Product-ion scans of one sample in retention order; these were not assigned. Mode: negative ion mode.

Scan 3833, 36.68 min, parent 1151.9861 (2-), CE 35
m/z          rel. int.
1134.3093    999
1135.2568    713
1125.8800    564
1126.6339    398
1884.3170    206
1249.5918    179
1609.6359    159
1117.2853    145
1131.2522    124
676.2966     118
1122.0354    113
1707.6471    103
1250.6448    85
1610.6339    76
1020.3398    73
1232.5939    66
1023.3845    58
1002.6143    54
596.3613     50
1015.2740    49
1062.3264    48
1708.7014    47

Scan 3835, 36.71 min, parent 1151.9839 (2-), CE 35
m/z          rel. int.
1126.2612    999
1134.3464    745
1135.2070    721
1117.3818    141
1249.6670    120
1002.4598    118
1707.7579    118
1609.6782    109
1122.1620    100
676.4250     92
578.2800     69
1118.1173    66
1131.1399    65
1127.0525    63
1610.6886    62
1708.8562    62
1250.5939    58
1014.4683    56
1015.1198    56
1113.3118    55
1232.4426    54
1301.6302    53

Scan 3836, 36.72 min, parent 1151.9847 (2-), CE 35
m/z          rel. int.
1997.0334    999
1134.0752    384
1126.0923    354
1134.9636    296
1249.5125    90
1121.9868    51
1052.7434    51
1609.3983    50
578.3373     50
1023.1089    48
1071.6333    48
676.4149     46
1117.0874    46
1189.5348    42
1020.6329    36
1301.5189    30
1998.1715    30

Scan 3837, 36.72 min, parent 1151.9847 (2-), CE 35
m/z          rel. int.
1135.3822    999
1126.4113    669
1134.3800    574
1127.0345    183
1249.5448    114
1117.5054    107
1020.5767    81
1123.0847    79
1610.6781    79
1250.6083    72
1708.6617    68
578.6185     65
1122.3567    64
1131.9194    63
1002.5229    60
1069.7439    60
1003.4855    50
1015.6672    50
676.3285     50
1707.7390    45
1301.4927    45
1609.6062    44

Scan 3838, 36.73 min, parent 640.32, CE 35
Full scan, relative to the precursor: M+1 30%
m/z          rel. int.
227.1367     999
366.2993     783
394.2841     669
622.3525     395
576.6672     348
412.2712     319
489.3370     277
311.2703     260
553.9606     256
351.1724     249
350.4047     153
632.3903     139
558.2551     133
619.0447     128
284.3337     122
619.9859     102
596.2936     84
470.3240     81
383.3422     77
631.7695     66
283.3089     64
567.8628     61

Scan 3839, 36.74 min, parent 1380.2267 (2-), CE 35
m/z          rel. int.
1970.9039    999
1972.0507    576
1359.3347    436
1515.8258    388
771.4036     386
1226.7554    351
1276.8370    322
1363.1689    307
1873.8358    277
1874.9525    209
1516.9010    195
1359.9375    194
1350.9896    191
789.3475     186
643.4727     182
1244.8569    155
772.4744     109
1298.0887    107
1364.7373    102
1928.8064    101
1954.3400    101
754.4223     96

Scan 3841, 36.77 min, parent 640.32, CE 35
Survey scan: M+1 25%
m/z          rel. int.
227.1320     999
394.3860     898
412.3854     576
366.2798     503
351.3950     317
622.3018     316
576.3922     297
470.3260     290
311.3295     226
284.2661     220
620.1201     157
554.1003     136
632.1212     134
547.8226     116
623.3351     110
555.6066     102
567.6380     101
618.7971     92
266.1405     88
283.2522     84
432.8206     81
631.1126     80

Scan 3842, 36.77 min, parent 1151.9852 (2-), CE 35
m/z          rel. int.
1134.3481    999
1126.3690    729
1135.2888    713
1117.3152    229
1609.6992    155
1002.5487    132
676.2159     129
1610.7819    127
1122.2710    102
1249.7571    90
1250.7288    85
1707.7048    84
1232.5491    77
1113.4651    74
578.3164     71
1131.3849    66
1190.7515    61
1060.6445    60
1127.2489    56
1118.1208    54
1020.4543    49
1015.3618    44

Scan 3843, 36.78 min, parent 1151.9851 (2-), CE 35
m/z          rel. int.
1126.0784    999
1134.0782    938
1135.0060    578
1117.1003    330
1249.3662    205
1609.6798    176
1232.5042    153
1051.9819    116
1032.2025    104
1707.8474    100
1023.2750    95
924.9933     86
1121.8923    85
1002.6891    83
1250.0016    83
1020.7046    80
1690.5973    73
1120.8804    72
1003.5779    65
1043.7227    63
676.5742     61
1127.2568    59

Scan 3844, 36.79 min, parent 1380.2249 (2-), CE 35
m/z          rel. int.
1359.5667    999
1971.0031    792
1971.9742    497
771.4509     475
1362.8958    431
1226.7117    388
1121.3468    309
1515.7177    300
1873.9835    286
1276.9508    230
772.5192     194
1350.7017    187
1516.7078    175
643.4596     149
1253.9039    145
789.5156     135
1363.6938    121
1268.7238    109
1227.6107    108
754.7435     103
1355.3387    103
1875.0209    98

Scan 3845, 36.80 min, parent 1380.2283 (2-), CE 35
m/z          rel. int.
1995.5870    999
1360.0292    102
1970.9545    96
771.5350     82
1971.9719    65
1226.7458    59
772.4813     58
1359.2877    47
1363.1135    44
1874.1461    44
1972.9777    43
1276.9312    32

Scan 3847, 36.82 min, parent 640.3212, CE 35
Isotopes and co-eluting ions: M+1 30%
m/z          rel. int.
394.3067     999
623.5151     667
227.1279     598
395.3606     393
632.9244     390
622.4216     371
367.4005     366
366.3409     302
470.1382     279
576.8155     273
632.2947     252
228.1849     236
266.1544     216
553.9074     212
284.2185     211
555.4074     211
554.5588     196
624.4777     187
412.2994     186
609.9117     177
567.6656     157
603.9362     157

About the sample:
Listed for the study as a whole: food metagenome, blank sample
Mass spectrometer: LTQ-FT (Thermo Fisher Scientific)
Sample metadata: food: Liquid milk; organism: food metagenome
Data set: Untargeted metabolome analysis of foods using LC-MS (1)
